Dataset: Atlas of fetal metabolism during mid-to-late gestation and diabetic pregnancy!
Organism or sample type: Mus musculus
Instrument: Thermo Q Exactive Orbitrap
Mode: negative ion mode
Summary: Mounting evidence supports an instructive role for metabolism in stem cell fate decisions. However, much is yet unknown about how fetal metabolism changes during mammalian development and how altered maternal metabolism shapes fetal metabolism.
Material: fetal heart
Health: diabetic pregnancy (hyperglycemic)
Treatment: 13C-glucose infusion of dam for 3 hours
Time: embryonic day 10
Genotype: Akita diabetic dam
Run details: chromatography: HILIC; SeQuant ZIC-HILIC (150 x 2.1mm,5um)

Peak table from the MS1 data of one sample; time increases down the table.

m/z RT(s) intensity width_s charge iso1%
232.9365 1220 2.2e4 318 - -
346.8764 1220 1.9e4 256 - -
318.8571 1220 1.2e4 93 - -
118.9408 1220 1.1e4 301 - -
176.9410 1223 3.9e4 315 - -
184.9878 1223 3.4e4 55 - -
328.8875 1223 2.8e4 310 - -
94.9680 1223 1.1e4 48 - -
231.9145 1226 1.9e4 329 - -
182.8985 1230 6.8e4 31 - -
184.9308 1230 2.7e4 38 - -
142.9619 1230 2.6e4 328 - -
184.8944 1230 2.2e4 34 - -
173.9691 1233 2.2e4 322 - -
476.8057 1233 1.1e4 101 - -
182.9549 1237 8.3e4 87 - -
133.0171 1237 5.9e4 346 - -
183.0299 1237 5.8e4 58 - -
330.9211 1237 2.6e4 345 - -
354.9034 1237 1.6e4 245 - -
272.9293 1237 1.6e4 318 - -
492.8339 1240 1.2e4 258 - -
358.8373 1240 1.2e4 97 - -
274.9252 1240 1.1e4 55 - -
165.9422 1243 2.9e4 332 - -
227.9151 1243 1.2e4 121 - -
268.9324 1243 1.0e4 111 - -
426.8528 1247 1.0e4 156 - -
182.9552 1250 8.5e4 48 - -
182.9562 1250 8.4e4 17 - -
152.9260 1250 1.2e4 307 - -
194.9636 1254 3.0e4 315 - -
320.8648 1254 1.1e4 31 - -
114.0184 1254 1.1e4 69 - -
120.9710 1257 2.1e5 385 - -
182.9457 1257 3.0e4 35 - -
408.8989 1257 1.2e4 189 - -
184.9326 1261 3.3e4 86 - -
272.9163 1261 2.3e4 226 - -
182.9374 1264 9.5e4 45 - -
94.9820 1264 1.5e4 79 - -
350.8939 1264 1.5e4 300 - -
247.9302 1264 1.1e4 93 - -
192.9749 1271 2.8e4 301 - -
348.8607 1271 2.4e4 261 - -
138.9816 1271 1.9e4 357 - -
282.9028 1271 1.4e4 183 - -
145.0858 1271 1.0e4 45 - -
182.8968 1278 7.0e4 21 - -
228.9271 1278 3.0e4 169 - -
252.9435 1281 4.1e4 321 - -
243.9801 1281 4.1e4 299 - -
184.9871 1281 3.2e4 76 - -
99.9703 1281 1.3e4 333 - -
174.9734 1281 1.2e4 304 - -
492.8599 1281 1.1e4 176 - -
123.9451 1285 2.3e4 14 - -
288.0700 1285 2.3e4 293 - -
184.9941 1285 1.2e4 45 - -
182.9273 1288 2.2e4 17 - -
169.0859 1288 1.2e4 128 - -
362.8530 1288 1.2e4 131 - -
414.8829 1292 1.1e4 240 - -
182.9548 1299 8.2e4 79 - -
83.9928 1299 1.1e4 311 - -
251.9468 1302 4.3e4 334 - -
184.9891 1302 2.8e4 42 - -
158.1175 1302 1.1e4 335 - -
149.0807 1302 1.0e4 337 - -
214.9330 1306 3.3e4 304 - -
254.9305 1306 3.1e4 315 - -
370.8926 1306 1.8e4 293 - -
358.8373 1306 1.1e4 77 - -
184.9373 1306 1.0e4 34 - -
136.9480 1309 1.5e4 321 - -
336.9058 1309 1.1e4 107 - -
182.9376 1312 8.1e4 34 - -
183.0286 1312 6.1e4 62 - -
232.9490 1312 3.5e4 304 - -
276.9256 1312 2.9e4 212 - -
268.9200 1312 2.5e4 283 - -
150.9368 1312 2.4e4 318 - -
184.8949 1312 2.2e4 21 - -
182.9839 1312 1.6e4 38 - -
174.9662 1312 1.4e4 290 - -
135.0650 1312 1.3e4 406 - -
132.9830 1316 2.9e4 278 - -
94.9692 1316 1.4e4 66 - -
296.8824 1319 2.9e4 236 - -
198.9487 1319 2.7e4 319 - -
276.9440 1319 9.9e3 87 - -
154.9586 1323 1.0e5 332 - -
154.9710 1323 6.1e4 300 - -
152.9823 1323 4.1e4 286 - -
228.9399 1323 1.1e4 233 - -
218.8977 1323 9.9e3 28 - -
164.9384 1326 2.0e4 230 - -
124.0391 1326 1.1e4 342 - -
388.0289 1326 1.0e4 87 - -
183.0271 1330 5.5e4 42 - -
312.9095 1330 2.4e4 290 - -
212.9621 1330 1.4e4 297 - -
174.9173 1330 1.2e4 55 - -
182.9355 1333 1.2e5 68 - -
366.0468 1333 1.2e4 261 - -
212.9496 1337 3.3e4 304 - -
182.9993 1337 2.2e4 21 - -
198.9168 1337 1.0e4 52 - -
292.9160 1340 3.0e4 300 - -
74.0234 1340 1.3e4 384 - -
192.9281 1340 1.1e4 104 - -
168.9600 1344 9.0e4 307 - -
182.9465 1344 2.4e4 48 - -
216.9150 1344 1.8e4 124 - -
97.0394 1344 1.2e4 270 - -
83.0237 1344 1.0e4 52 - -
182.9399 1347 1.8e4 17 - -
184.9368 1347 1.0e4 28 - -
121.0394 1351 1.9e4 433 - -
76.9900 1351 1.6e4 329 - -
245.9771 1351 1.5e4 299 - -
94.9629 1351 1.2e4 286 - -
148.9606 1354 6.4e4 257 1 10
268.0708 1354 3.6e4 275 - -
182.9814 1354 2.2e4 38 - -
172.9756 1354 2.1e4 318 - -
284.0483 1354 1.9e4 225 - -
240.0219 1354 1.8e4 263 - -
140.9643 1357 1.7e5 336 1 13
74.9924 1357 9.2e4 343 - -
134.9598 1357 7.6e4 332 - -
114.9503 1357 6.2e4 200 - -
256.8903 1357 5.4e4 307 - -
190.9178 1357 5.1e4 243 - -
188.9535 1357 4.4e4 318 - -
176.9348 1357 4.1e4 165 - -
158.9749 1357 4.0e4 332 - -
174.9402 1357 2.3e4 187 - -
168.9477 1357 2.2e4 207 - -
112.9346 1357 2.0e4 114 - -
238.9481 1357 1.9e4 314 - -
75.9932 1357 1.4e4 336 - -
152.9700 1357 1.4e4 232 - -
90.0264 1357 1.3e4 485 - -
247.9109 1357 1.0e4 35 - -
100.0027 1357 9.9e3 31 - -
222.9143 1361 2.1e5 339 - -
322.8616 1361 2.1e4 141 - -
266.0378 1361 1.7e4 299 - -
371.9650 1361 1.6e4 38 - -
415.9910 1361 1.3e4 38 - -
350.0196 1361 1.2e4 186 - -
394.8483 1361 1.0e4 38 - -
182.8960 1365 5.8e4 14 - -
305.9940 1365 3.7e4 211 - -
290.0165 1365 2.3e4 161 - -
156.9507 1365 1.6e4 249 - -
94.9689 1365 1.6e4 76 - -
411.9575 1365 1.5e4 41 - -
120.9952 1365 1.1e4 336 - -
350.8686 1365 1.1e4 55 - -
214.9101 1365 1.0e4 28 - -
322.8705 1365 9.8e3 31 - -
339.1992 1368 1.2e5 23 1 22
294.9030 1368 4.3e4 27 - -
520.8083 1368 1.9e4 40 - -
498.8284 1368 1.6e4 47 - -
272.9217 1368 1.3e4 34 - -
547.9544 1368 1.2e4 23 - -
220.8864 1368 1.0e4 127 - -
297.1525 1371 2.2e5 23 1 19
235.1208 1371 1.8e5 23 1 16
314.8856 1371 1.3e5 348 - -
182.9555 1371 9.2e4 110 - -
290.0289 1371 6.6e4 76 - -
221.1539 1371 6.5e4 23 - -
332.8957 1371 5.4e4 338 - -
134.9718 1371 5.1e4 58 - -
253.1442 1371 3.6e4 23 - -
235.1332 1371 3.4e4 20 - -
305.2153 1371 3.1e4 23 - -
207.1382 1371 2.5e4 20 - -
166.0297 1371 1.9e4 134 - -
327.9844 1371 1.6e4 30 - -
274.1810 1371 1.5e4 16 - -
184.9946 1371 1.3e4 54 - -
393.9563 1371 1.0e4 27 - -
430.8187 1371 1.0e4 27 - -
328.9245 1374 2.5e5 345 1 16
406.9016 1374 1.5e5 37 1 20
292.1915 1374 1.1e5 23 1 19
182.8982 1374 9.7e4 16 - -
392.8629 1374 5.2e4 30 1 27
276.1965 1374 4.7e4 20 - -
414.8445 1374 4.5e4 33 1 24
264.1602 1374 4.3e4 23 - -
291.1998 1374 4.2e4 23 - -
265.1476 1374 4.1e4 23 - -
272.0184 1374 3.3e4 58 - -
184.8943 1374 3.2e4 16 - -
156.9538 1374 2.2e4 44 - -
94.9545 1374 1.9e4 23 - -
395.1502 1374 1.9e4 13 - -
312.9139 1374 1.5e4 20 - -
236.1650 1374 1.5e4 13 - -
288.2540 1374 1.5e4 16 - -
361.2595 1374 1.5e4 13 - -
388.8912 1374 1.5e4 40 - -
525.9725 1374 1.4e4 37 - -
319.2306 1374 1.4e4 16 - -
356.0004 1374 1.4e4 33 - -
234.1493 1374 1.2e4 20 - -
471.1172 1374 1.2e4 63 - -
271.2277 1374 1.1e4 20 - -
518.8178 1374 9.8e3 31 - -
116.9272 1378 1.3e5 30 - -
312.0107 1378 6.4e4 37 - -
174.9536 1378 6.3e4 30 - -
207.0112 1378 6.2e4 26 - -
189.1307 1378 5.1e4 20 - -
277.1840 1378 4.6e4 23 - -
148.9513 1378 4.2e4 23 - -
377.9823 1378 3.0e4 26 - -
485.1330 1378 2.6e4 23 - -
299.2588 1378 2.5e4 20 - -
499.1482 1378 2.1e4 56 - -
133.0645 1378 2.0e4 20 - -
316.0443 1378 2.0e4 30 - -
436.8260 1378 1.9e4 33 - -
195.9050 1378 1.6e4 33 - -
233.9236 1378 1.5e4 45 - -
133.9904 1378 1.4e4 55 - -
120.0653 1378 1.4e4 493 - -
114.0184 1378 1.2e4 225 - -
194.9049 1381 1.2e5 33 - -
232.9241 1381 1.1e5 34 - -
154.9461 1381 1.1e5 40 - -
235.1809 1381 9.5e4 20 1 18
173.9565 1381 8.5e4 30 1 14
247.1811 1381 4.8e4 20 - -
194.9392 1381 4.0e4 62 - -
278.1870 1381 3.2e4 20 - -
248.1651 1381 2.9e4 20 - -
160.0756 1381 2.4e4 16 - -
420.8535 1381 2.1e4 45 - -
321.8946 1381 1.1e4 38 - -
182.9556 1384 9.6e4 68 - -
105.9346 1384 6.9e4 48 - -
235.9529 1384 6.4e4 45 - -
107.9328 1384 2.8e4 38 - -
208.9339 1384 2.8e4 41 - -
398.8720 1384 2.7e4 85 - -
182.9819 1384 2.7e4 24 - -
233.1903 1384 2.4e4 17 - -
163.1115 1384 2.4e4 17 - -
310.9017 1384 2.3e4 34 - -
158.9105 1384 2.2e4 17 - -
484.8786 1384 2.1e4 96 - -
167.1179 1384 1.8e4 34 - -
127.9469 1384 1.6e4 78 - -
125.8986 1384 1.6e4 31 - -
94.9760 1384 1.5e4 48 - -
436.8567 1384 1.5e4 90 - -
313.9306 1384 1.5e4 42 - -
167.0813 1384 1.3e4 43 - -
191.0186 1384 1.2e4 27 - -
210.9309 1384 1.2e4 35 - -
114.9349 1388 1.5e5 148 - -
116.9331 1388 6.3e4 162 - -
248.9727 1388 3.1e4 21 - -
272.8828 1388 1.8e4 30 - -
380.8615 1388 1.8e4 24 - -
160.9103 1388 1.6e4 21 - -
510.8748 1388 1.3e4 56 - -
432.8979 1388 1.1e4 62 - -
496.8364 1388 1.1e4 63 - -
412.0904 1388 1.0e4 32 - -
184.9890 1391 4.4e4 35 - -
96.9835 1391 2.4e4 214 - -
185.0285 1391 1.7e4 34 - -
343.0628 1395 4.0e4 61 - -
120.0441 1395 3.1e4 31 - -
79.9556 1395 2.5e4 58 - -
376.8901 1398 1.2e4 79 - -
163.0602 1398 1.1e4 112 - -
139.0057 1402 4.7e4 287 - -
184.9514 1402 3.7e4 135 - -
182.9555 1405 1.2e5 58 - -
182.9549 1405 1.1e5 50 - -
411.0891 1405 5.4e4 71 - -
182.9277 1405 3.4e4 21 - -
94.9760 1405 1.6e4 18 - -
184.9260 1405 1.4e4 70 - -
396.8643 1405 1.3e4 79 - -
357.8834 1405 1.2e4 47 - -
462.8534 1405 9.9e3 29 - -
336.8979 1412 1.0e5 194 1 26
358.8799 1416 3.9e4 204 1 28
166.0310 1416 2.1e4 43 - -
186.9325 1416 1.9e4 125 - -
166.0461 1416 1.6e4 47 - -
94.9817 1420 1.3e4 52 - -
312.9924 1420 1.0e4 134 - -
141.0543 1420 9.8e3 73 - -
183.0297 1424 9.0e4 37 - -
94.9892 1424 2.8e4 70 - -
335.9015 1424 2.7e4 191 - -
79.9556 1424 2.5e4 29 - -
95.0037 1424 1.8e4 109 - -
182.8952 1427 4.6e4 22 - -
480.8639 1427 1.6e4 187 - -
414.8749 1427 1.6e4 83 - -
338.8946 1427 1.5e4 166 - -
169.1337 1427 1.2e4 281 - -
221.0813 1427 1.1e4 271 - -
178.9929 1427 1.0e4 69 - -
396.0249 1431 2.3e4 173 - -
94.9822 1434 1.7e4 129 - -
166.0605 1438 1.8e4 124 - -
282.2799 1438 1.0e4 86 - -
182.9877 1442 1.2e5 58 - -
182.8958 1442 9.0e4 22 - -
184.8931 1442 2.8e4 80 - -
94.9693 1442 2.6e4 65 - -
94.9547 1442 1.8e4 109 - -
94.9761 1442 1.4e4 40 - -
215.0918 1442 1.0e4 62 - -
160.0755 1442 1.0e4 80 - -
137.9393 1445 1.3e5 198 - -
182.9344 1445 1.3e5 51 - -
183.0275 1445 8.2e4 18 - -
184.9670 1445 7.4e4 69 - -
279.9063 1445 1.2e4 184 - -
169.0845 1445 1.1e4 108 - -
163.0754 1445 1.0e4 120 - -
166.0455 1449 1.7e4 36 - -
518.8485 1449 1.5e4 116 - -
126.9037 1449 1.1e4 138 - -
398.0203 1449 1.1e4 72 - -
462.8535 1453 1.2e4 18 - -
182.9255 1453 1.2e4 51 - -
213.1486 1453 1.0e4 219 - -
79.9556 1456 2.7e4 29 - -
379.9083 1456 2.5e4 173 - -
184.8955 1456 1.8e4 25 - -
357.8834 1456 1.1e4 29 - -
311.1604 1456 1.0e4 69 - -
182.9439 1460 2.5e4 44 - -
381.9046 1460 1.4e4 137 - -
136.9472 1460 1.3e4 209 - -
502.8456 1460 1.0e4 141 - -
182.9789 1463 4.4e4 69 - -
182.9418 1463 2.0e4 151 - -
439.8748 1463 1.8e4 145 - -
184.9768 1463 1.3e4 58 - -
423.9153 1463 1.2e4 105 - -
241.1804 1463 1.1e4 225 - -
72.0077 1463 1.0e4 62 - -
184.9867 1467 5.1e4 44 - -
139.9368 1467 1.9e4 169 - -
146.0447 1467 1.3e4 130 - -
172.1411 1467 1.3e4 172 - -
88.0027 1467 1.3e4 407 - -
320.9379 1467 1.0e4 62 - -
79.9555 1471 2.5e4 14 - -
241.0715 1471 1.2e4 26 - -
279.2325 1471 1.2e4 62 - -
401.8899 1471 1.1e4 116 - -
302.9275 1474 4.1e4 152 - -
397.1972 1474 1.2e4 233 - -
74.0234 1474 1.1e4 98 - -
182.9907 1478 1.5e5 166 - -
182.8961 1478 7.6e4 44 - -
184.9265 1478 2.0e4 55 - -
208.0972 1478 1.2e4 62 - -
241.9644 1482 2.3e4 170 - -
254.1029 1482 1.2e4 94 - -
184.9886 1485 4.9e4 83 - -
155.0895 1485 1.3e4 243 - -
313.1641 1485 1.3e4 159 - -
127.0388 1485 1.1e4 233 - -
440.8714 1489 2.9e4 166 1 37
346.9345 1489 1.1e4 148 - -
483.8818 1489 1.0e4 102 - -
183.0277 1493 7.5e4 33 - -
301.9312 1493 2.0e4 152 - -
213.0148 1493 1.4e4 159 - -
436.0376 1493 1.3e4 169 - -
95.0125 1493 1.1e4 65 - -
345.9381 1493 1.0e4 91 - -
184.9359 1496 4.7e4 155 - -
94.9691 1496 2.4e4 44 - -
196.0967 1496 1.1e4 62 - -
182.9350 1500 1.5e5 33 - -
182.9302 1500 6.0e4 44 - -
380.9049 1500 5.0e4 166 - -
167.0525 1500 2.1e4 137 - -
436.8571 1500 1.1e4 33 - -
340.2026 1500 1.0e4 147 - -
424.9120 1504 1.2e4 149 - -
